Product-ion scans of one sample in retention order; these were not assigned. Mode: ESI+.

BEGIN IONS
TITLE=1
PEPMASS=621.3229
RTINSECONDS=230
86.093 28
96.924 19
120.077 26
121.079 17
122.053 16
143.116 18
145.061 18
157.175 16
287.146 17
320.124 17
389.183 17
405.212 100
452.056 16
546.301 18
END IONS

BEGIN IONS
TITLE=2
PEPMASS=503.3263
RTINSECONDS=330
80.942 12
102.085 14
123.113 12
125.029 12
244.167 100
245.004 12
247.049 17
250.143 16
260.161 42
261.169 13
280.021 12
290.941 14
366.917 11
368.991 17
END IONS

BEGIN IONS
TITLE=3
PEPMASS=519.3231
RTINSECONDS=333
105.066 11
125.091 13
134.095 11
135.003 13
174.057 12
215.062 15
243.041 11
243.119 13
260.162 100
261.167 13
262.237 16
274.265 15
376.264 14
382.051 14
END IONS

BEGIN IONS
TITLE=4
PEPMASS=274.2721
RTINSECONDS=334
81.064 12
81.077 14
88.070 13
106.083 12
175.064 12
186.052 12
187.993 14
198.102 14
202.109 12
204.899 12
230.240 22
256.262 32
257.268 28
274.271 100
END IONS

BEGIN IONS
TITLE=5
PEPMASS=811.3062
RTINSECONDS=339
184.099 11
197.090 14
251.128 12
301.161 11
353.232 12
410.073 13
410.198 12
425.136 100
426.136 34
427.128 27
505.969 11
534.298 11
558.728 11
731.016 12
END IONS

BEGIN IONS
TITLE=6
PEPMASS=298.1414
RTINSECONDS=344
91.050 13
93.068 13
121.099 11
140.908 11
144.043 12
196.076 11
207.071 11
222.053 11
224.067 100
225.069 21
238.074 11
239.091 19
245.094 11
264.140 11
END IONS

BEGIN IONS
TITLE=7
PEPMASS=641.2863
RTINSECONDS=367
119.081 24
124.934 10
225.106 11
230.144 11
233.073 27
245.101 11
272.098 10
300.110 89
301.111 14
309.124 11
317.056 11
367.146 100
434.185 61
434.685 40
END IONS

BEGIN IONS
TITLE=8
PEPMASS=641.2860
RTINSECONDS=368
119.080 19
175.040 22
211.064 14
228.264 20
233.072 23
235.076 13
300.109 100
301.103 13
367.149 62
368.152 16
434.180 53
434.683 20
435.200 25
437.188 37
END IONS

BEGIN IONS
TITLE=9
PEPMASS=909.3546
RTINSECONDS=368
437.193 100
437.293 8
438.197 27
439.196 7
471.175 8
489.133 9
490.140 6
492.130 8
493.338 7
495.155 12
496.150 9
497.149 8
499.162 20
500.163 13
END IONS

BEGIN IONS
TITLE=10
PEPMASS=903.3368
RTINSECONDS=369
104.104 11
143.002 12
157.065 11
203.008 11
269.249 11
415.209 10
437.187 17
489.134 100
490.135 41
491.124 60
492.111 13
492.152 17
703.634 11
825.158 13
END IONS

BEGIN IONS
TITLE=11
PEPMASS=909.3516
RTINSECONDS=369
162.050 9
207.993 9
437.097 9
437.190 100
438.193 37
439.199 14
491.134 16
492.124 12
495.145 19
497.143 15
497.169 19
499.161 31
500.169 9
637.855 9
END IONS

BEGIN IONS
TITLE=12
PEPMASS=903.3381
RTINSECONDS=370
93.097 13
119.084 13
300.165 12
313.272 12
332.931 11
337.265 12
380.471 15
401.080 13
437.192 22
438.192 16
487.163 12
489.130 100
490.132 37
491.132 42
END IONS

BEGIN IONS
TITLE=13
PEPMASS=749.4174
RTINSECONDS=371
85.031 20
147.060 12
184.067 13
333.290 14
335.228 12
351.176 12
399.386 14
437.189 100
437.245 12
438.195 40
453.165 14
564.545 13
570.508 14
605.559 14
END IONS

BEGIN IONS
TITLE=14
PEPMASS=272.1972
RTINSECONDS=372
92.056 14
97.990 11
98.970 11
159.063 52
160.035 10
160.072 12
172.072 60
173.079 14
177.037 21
184.070 25
186.090 13
199.087 11
214.118 11
272.198 100
END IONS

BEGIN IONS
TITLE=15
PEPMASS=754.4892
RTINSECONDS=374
134.997 8
159.085 9
184.071 14
191.006 9
245.110 8
344.717 8
365.119 8
375.262 8
377.268 8
437.193 100
437.252 9
438.195 38
516.094 8
549.300 8
END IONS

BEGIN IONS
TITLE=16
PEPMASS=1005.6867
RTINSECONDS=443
104.102 8
184.073 9
507.369 8
524.218 6
524.369 100
525.372 45
526.282 11
526.323 6
526.375 18
528.464 6
546.349 14
548.352 9
802.485 6
901.177 6
END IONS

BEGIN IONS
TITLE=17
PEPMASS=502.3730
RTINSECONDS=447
93.065 13
120.966 19
121.063 14
135.112 13
209.107 14
227.085 13
234.901 13
291.229 24
325.217 13
341.307 30
342.312 16
363.282 15
443.255 28
461.257 100
END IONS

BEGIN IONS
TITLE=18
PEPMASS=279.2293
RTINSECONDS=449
83.043 13
94.068 13
97.988 12
121.024 11
121.095 13
129.067 12
149.019 100
149.039 16
150.018 17
161.095 12
178.072 13
195.083 14
203.079 13
224.129 19
END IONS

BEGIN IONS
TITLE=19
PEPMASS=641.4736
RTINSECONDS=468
103.034 12
159.113 12
166.027 13
175.024 12
197.221 12
264.276 12
321.241 29
343.221 100
343.411 14
344.227 24
345.201 13
345.235 27
346.250 15
369.183 13
END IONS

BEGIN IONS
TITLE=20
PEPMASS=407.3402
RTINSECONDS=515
83.079 6
86.095 10
105.065 5
124.993 9
133.085 6
161.158 6
182.083 11
183.082 8
184.069 24
185.028 5
195.104 5
252.207 5
279.181 8
407.340 100
END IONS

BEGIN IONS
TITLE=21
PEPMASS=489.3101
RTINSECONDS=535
112.049 10
117.062 11
143.100 12
177.084 10
187.062 10
200.059 10
201.039 11
218.110 15
251.041 11
273.066 19
314.174 11
403.361 13
487.370 14
489.311 100
END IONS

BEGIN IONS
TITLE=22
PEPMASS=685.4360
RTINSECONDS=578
161.138 11
171.099 11
227.130 17
266.253 11
284.263 11
327.012 12
339.285 19
389.289 14
493.384 14
495.391 11
534.414 11
608.394 11
683.559 13
685.434 100
END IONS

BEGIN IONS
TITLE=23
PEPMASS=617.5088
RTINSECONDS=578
87.041 16
87.090 9
89.058 14
101.064 10
176.989 9
195.000 9
240.183 9
243.165 9
269.187 9
331.246 8
489.207 11
614.558 9
615.499 11
617.508 100
END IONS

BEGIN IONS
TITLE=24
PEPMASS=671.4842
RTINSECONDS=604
115.034 15
115.053 16
119.088 18
161.130 14
224.978 15
252.260 16
283.261 14
320.288 14
333.199 24
334.118 16
335.213 27
394.230 13
615.521 15
671.482 100
END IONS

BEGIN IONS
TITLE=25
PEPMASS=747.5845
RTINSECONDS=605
85.099 7
95.081 7
98.907 6
101.068 7
115.072 6
184.070 100
185.075 10
265.258 6
339.290 7
603.531 25
604.545 18
605.545 21
606.554 16
607.555 7
END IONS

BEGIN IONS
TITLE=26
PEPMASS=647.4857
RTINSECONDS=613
109.097 10
233.219 10
252.265 10
264.265 32
283.282 9
313.270 9
335.219 18
391.232 21
391.284 8
447.251 8
537.377 9
645.470 27
645.507 20
647.483 100
END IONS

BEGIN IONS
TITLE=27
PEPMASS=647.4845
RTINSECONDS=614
87.043 5
95.081 7
151.145 5
166.083 6
184.068 7
228.129 6
252.271 6
264.263 27
267.129 5
282.279 12
295.151 6
492.409 7
645.483 13
647.485 100
END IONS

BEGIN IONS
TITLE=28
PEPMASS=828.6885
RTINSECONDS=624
184.072 100
185.072 32
206.056 18
252.275 18
264.271 19
305.979 47
306.973 27
317.209 18
335.250 17
648.627 32
687.640 22
756.553 18
771.492 22
826.600 17
END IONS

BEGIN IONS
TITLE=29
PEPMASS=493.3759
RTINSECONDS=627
176.067 10
256.216 13
354.373 14
365.161 12
405.325 81
405.393 12
406.326 40
433.318 100
434.323 28
451.332 65
452.333 27
454.321 14
473.489 11
493.377 18
END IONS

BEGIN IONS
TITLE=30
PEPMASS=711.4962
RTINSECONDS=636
100.035 15
155.173 14
177.121 14
184.070 100
185.074 26
544.492 15
569.387 16
605.477 15
608.397 14
616.602 15
645.480 17
647.469 20
703.576 16
707.486 14
END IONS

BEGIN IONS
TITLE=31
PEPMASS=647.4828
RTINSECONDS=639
107.961 13
205.118 14
264.271 43
313.258 13
335.219 23
336.226 29
391.246 15
393.209 16
413.324 16
479.364 18
589.481 15
644.526 20
645.471 60
647.483 100
END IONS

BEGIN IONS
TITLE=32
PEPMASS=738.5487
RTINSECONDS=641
86.096 2
119.084 3
120.965 2
164.005 5
184.071 22
186.077 2
218.143 2
509.289 2
577.522 2
599.497 6
600.493 3
735.456 3
735.572 3
738.550 100
END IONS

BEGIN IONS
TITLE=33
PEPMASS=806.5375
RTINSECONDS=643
87.038 12
117.087 16
124.019 11
146.982 20
184.073 31
190.070 10
258.020 11
261.163 18
626.558 12
738.546 100
739.551 51
740.553 15
740.608 12
804.549 17
END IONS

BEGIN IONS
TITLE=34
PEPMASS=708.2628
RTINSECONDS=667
184.070 41
185.073 10
415.103 8
433.117 8
641.509 11
651.207 12
667.236 100
668.239 25
668.337 8
669.235 73
670.237 13
671.244 8
705.481 9
708.267 14
END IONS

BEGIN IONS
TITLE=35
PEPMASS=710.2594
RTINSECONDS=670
118.058 15
433.118 24
641.505 51
642.521 25
643.518 18
644.503 23
651.197 32
667.238 100
668.244 55
669.233 82
670.235 23
671.212 20
708.261 16
708.619 23
END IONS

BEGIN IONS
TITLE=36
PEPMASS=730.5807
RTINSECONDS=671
117.096 13
124.998 12
184.070 100
252.260 12
253.270 20
264.264 42
265.275 12
283.273 14
337.272 12
520.525 15
532.540 17
544.487 13
565.535 12
726.575 16
END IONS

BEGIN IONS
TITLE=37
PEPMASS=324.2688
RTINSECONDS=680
99.010 12
112.016 50
126.035 13
136.079 12
143.052 16
157.083 11
176.064 11
182.090 16
211.170 13
215.085 11
250.851 11
310.299 12
322.219 13
324.270 100
END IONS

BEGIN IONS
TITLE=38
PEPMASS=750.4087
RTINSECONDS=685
115.020 2
621.066 2
689.628 3
690.636 3
693.355 2
709.385 100
710.385 57
710.502 3
710.522 6
711.385 50
711.466 2
712.386 28
712.456 3
713.383 5
END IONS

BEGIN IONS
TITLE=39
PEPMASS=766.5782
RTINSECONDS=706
109.096 12
164.002 18
226.945 15
272.066 14
278.263 13
363.412 12
368.226 12
421.346 15
482.382 13
625.529 16
631.505 13
633.507 17
750.077 13
766.579 100
END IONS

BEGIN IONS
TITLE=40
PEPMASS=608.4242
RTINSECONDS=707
169.157 14
234.029 14
239.230 15
252.230 14
253.049 14
262.003 14
281.279 13
293.090 16
294.872 16
418.263 16
459.405 14
561.290 18
565.272 18
608.424 100
END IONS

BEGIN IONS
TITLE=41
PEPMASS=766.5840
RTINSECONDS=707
109.071 14
164.005 41
179.112 17
203.180 14
204.178 14
226.957 13
293.212 14
341.300 15
625.528 18
627.536 19
628.528 13
633.514 17
643.550 15
766.583 100
END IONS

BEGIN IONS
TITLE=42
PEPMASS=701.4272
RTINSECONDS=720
111.108 8
184.071 35
282.271 6
319.222 6
437.321 6
472.286 7
523.525 7
576.494 8
624.383 6
639.442 6
645.368 100
645.481 10
646.370 46
647.370 13
END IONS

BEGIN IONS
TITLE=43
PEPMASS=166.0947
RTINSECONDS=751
80.058 18
83.056 25
96.063 13
103.048 25
107.060 16
122.065 6
123.074 13
124.085 100
125.084 14
END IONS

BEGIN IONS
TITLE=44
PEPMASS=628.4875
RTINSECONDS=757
105.068 12
158.965 15
176.064 16
210.125 13
328.167 12
369.160 14
369.202 14
428.919 12
560.501 100
560.651 22
561.507 50
562.512 13
575.507 17
626.531 17
END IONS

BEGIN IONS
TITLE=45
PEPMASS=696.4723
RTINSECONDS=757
80.960 13
82.944 10
132.976 9
175.092 9
188.075 9
264.269 10
276.193 11
370.352 9
371.164 9
532.530 9
560.500 100
561.499 33
694.592 10
694.632 9
END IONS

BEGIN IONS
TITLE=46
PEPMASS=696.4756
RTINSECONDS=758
87.038 10
104.001 11
175.126 13
226.025 15
264.275 11
352.220 10
529.072 13
560.501 100
561.504 26
562.510 18
577.508 13
649.425 11
693.446 12
694.616 17
END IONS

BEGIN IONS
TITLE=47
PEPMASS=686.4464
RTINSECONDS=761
89.056 12
108.087 16
133.086 11
135.115 12
148.084 16
177.106 15
313.266 10
329.184 15
560.500 100
561.506 49
619.500 11
683.542 16
684.505 10
684.599 10
END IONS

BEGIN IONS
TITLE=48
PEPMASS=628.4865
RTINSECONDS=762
85.095 4
90.047 3
111.112 3
115.072 3
263.232 2
304.290 2
313.269 5
367.369 3
560.498 100
561.222 3
561.503 52
561.570 3
562.506 11
571.176 3
END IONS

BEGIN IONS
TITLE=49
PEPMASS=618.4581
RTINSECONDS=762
87.039 13
99.079 13
177.142 10
254.272 10
268.264 10
286.058 10
554.584 11
559.939 9
560.113 10
560.499 100
561.502 39
562.500 24
615.583 17
616.575 17
END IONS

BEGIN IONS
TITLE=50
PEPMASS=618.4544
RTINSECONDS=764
203.101 8
226.889 7
233.017 7
254.280 7
332.247 8
333.081 8
415.210 6
560.497 100
561.505 38
563.527 9
573.038 8
574.443 7
583.325 7
616.488 7
END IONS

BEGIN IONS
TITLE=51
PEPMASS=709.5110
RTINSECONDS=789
121.103 13
184.071 26
439.184 14
495.263 59
496.264 19
551.326 100
552.333 38
553.334 14
566.528 16
607.380 95
608.396 58
609.394 14
663.448 72
664.458 30
END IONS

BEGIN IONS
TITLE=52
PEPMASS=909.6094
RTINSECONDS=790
124.083 36
174.803 5
206.144 5
233.887 7
245.149 6
247.163 100
248.166 25
249.096 6
283.014 15
286.987 8
780.555 7
837.680 5
907.536 7
907.695 7
END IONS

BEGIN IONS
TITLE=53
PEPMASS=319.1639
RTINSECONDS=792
107.148 9
119.058 10
133.915 9
175.142 9
211.092 10
213.110 41
236.148 9
237.108 23
238.112 16
261.102 12
264.146 16
278.135 15
289.136 10
319.164 100
END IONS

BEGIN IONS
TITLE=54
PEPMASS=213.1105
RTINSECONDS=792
86.032 13
107.053 12
117.042 12
131.055 19
133.074 10
145.073 16
146.081 34
155.081 11
172.081 11
173.096 34
174.097 19
184.089 16
198.092 10
213.110 100
END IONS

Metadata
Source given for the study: Homo sapiens
Acquired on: maXis
Preparation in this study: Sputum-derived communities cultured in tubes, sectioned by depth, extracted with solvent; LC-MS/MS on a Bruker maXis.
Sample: treatment: untreated; material: sputum culture section
Dataset: 3D WinCF Tubes
Tags: cystic fibrosis
MassIVE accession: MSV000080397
